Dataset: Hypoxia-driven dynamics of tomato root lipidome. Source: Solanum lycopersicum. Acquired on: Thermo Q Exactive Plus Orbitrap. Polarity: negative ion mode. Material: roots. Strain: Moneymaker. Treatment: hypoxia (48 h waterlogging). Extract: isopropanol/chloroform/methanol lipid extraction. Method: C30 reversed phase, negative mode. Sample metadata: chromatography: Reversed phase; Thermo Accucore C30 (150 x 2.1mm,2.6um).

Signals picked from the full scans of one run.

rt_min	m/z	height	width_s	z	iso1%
15.45	117.9349	4.6e5	20	-	-
15.45	134.8933	3.3e5	22	-	-
15.45	200.8581	1.9e5	9	-	-
15.45	112.9801	1.6e5	10	-	-
15.45	100.9244	1.6e5	15	-	-
15.45	294.9501	8.2e4	12	-	-
15.47	117.9176	1.9e5	17	-	-
15.47	130.9276	1.1e5	10	-	-
15.47	256.9060	6.1e4	10	-	-
15.50	258.9006	5.1e5	12	-	-
15.51	112.9463	1.3e5	7	-	-
15.51	259.9005	1.2e5	11	-	-
15.51	475.3789	1.1e5	12	1	44
15.53	113.9875	5.4e5	14	-	-
15.53	844.6070	3.4e5	11	1	54
15.53	113.0228	2.0e5	19	-	-
15.53	112.9804	1.6e5	11	-	-
15.54	547.3614	8.1e4	17	-	-
15.54	699.4969	7.8e4	19	-	-
15.55	112.9447	1.4e5	3	-	-
15.55	271.0159	6.7e4	21	-	-
15.55	814.6053	6.0e4	10	1	66
15.56	112.9893	1.2e5	11	-	-
15.58	112.9800	1.5e5	10	-	-
15.59	100.9245	1.4e5	12	-	-
15.59	158.9896	1.0e5	12	-	-
15.62	112.9808	1.3e5	6	-	-
15.63	749.5337	1.9e5	13	1	51
15.63	956.6746	1.7e5	12	1	66
15.65	117.9349	3.5e5	4	-	-
15.67	112.9447	1.4e5	8	-	-
15.67	112.9806	1.3e5	3	-	-
15.69	113.9875	4.8e5	4	-	-
15.69	745.5485	8.4e4	12	-	-
15.70	930.6590	6.6e4	8	1	47
15.73	113.0238	1.2e5	5	-	-
15.74	768.5548	3.5e5	12	1	45
15.74	112.9447	1.3e5	2	-	-
15.78	113.0241	7.9e4	6	-	-
15.79	112.9451	1.6e5	10	-	-
15.79	127.0387	6.1e4	25	-	-
15.81	138.0184	1.3e5	165	-	-
15.81	158.9896	9.2e4	11	-	-
15.82	133.9223	3.1e5	19	-	-
15.82	112.9802	1.5e5	13	-	-
15.82	158.9812	6.8e4	16	-	-
15.83	117.9176	2.0e5	12	-	-
15.88	100.9244	1.6e5	7	1	11
15.89	113.0227	1.9e5	4	-	-
15.91	547.3614	8.8e4	58	-	-
15.93	133.9222	3.1e5	4	-	-
15.93	114.9326	2.1e5	37	-	-
15.93	113.0237	1.3e5	3	-	-
15.93	845.6104	1.3e5	13	-	-
15.94	173.9252	7.4e4	84	-	-
15.95	844.6070	2.7e5	14	-	-
15.96	589.4836	1.4e5	12	-	-
15.97	131.0336	5.0e5	4	-	-
15.97	173.0809	4.9e5	4	1	8
15.97	293.1758	3.8e5	4	1	17
15.97	159.0651	3.5e5	4	-	-
15.97	121.0281	3.5e5	412	-	-
15.97	279.0720	3.2e5	5	-	-
15.97	219.1748	2.8e5	4	-	-
15.97	145.9300	2.6e5	61	-	-
15.97	158.9896	1.7e5	30	-	-
15.97	128.0339	1.4e5	21	-	-
15.97	129.0180	1.2e5	30	-	-
15.97	137.0232	1.2e5	32	-	-
15.97	201.1124	8.1e4	4	-	-
15.97	143.0337	7.6e4	13	-	-
15.97	128.9272	7.6e4	4	-	-
15.97	826.5601	7.5e4	14	1	27
15.97	131.0700	7.5e4	278	-	-
15.97	251.0407	6.0e4	7	-	-
16.00	113.0226	2.5e5	4	-	-
16.00	145.0858	9.4e4	75	-	-
16.02	856.6069	2.0e5	13	1	62
16.07	112.9448	1.6e5	2	-	-
16.07	756.5549	1.1e5	13	1	66
16.08	832.6072	2.3e5	13	-	-
16.08	794.5703	7.0e4	9	1	47
16.11	114.9326	2.2e5	12	-	-
16.11	801.5732	1.4e5	13	1	49
16.11	833.6106	1.3e5	13	-	-
16.13	113.0232	1.9e5	10	-	-
16.15	112.9802	1.7e5	17	-	-
16.16	113.9248	4.5e5	25	-	-
16.16	142.9277	3.7e5	26	-	-
16.16	101.9399	6.4e4	35	-	-
16.17	129.0543	9.2e4	543	-	-
16.17	127.0387	6.7e4	20	-	-
16.18	112.9800	1.6e5	10	-	-
16.18	158.9677	6.4e4	18	-	-
16.18	227.9813	6.0e4	34	-	-
16.19	133.9222	3.5e5	16	-	-
16.19	117.9176	2.6e5	23	-	-
16.20	535.4154	2.6e5	10	1	42
16.22	814.5602	4.8e5	15	1	55
16.26	149.9356	3.1e5	3	-	-
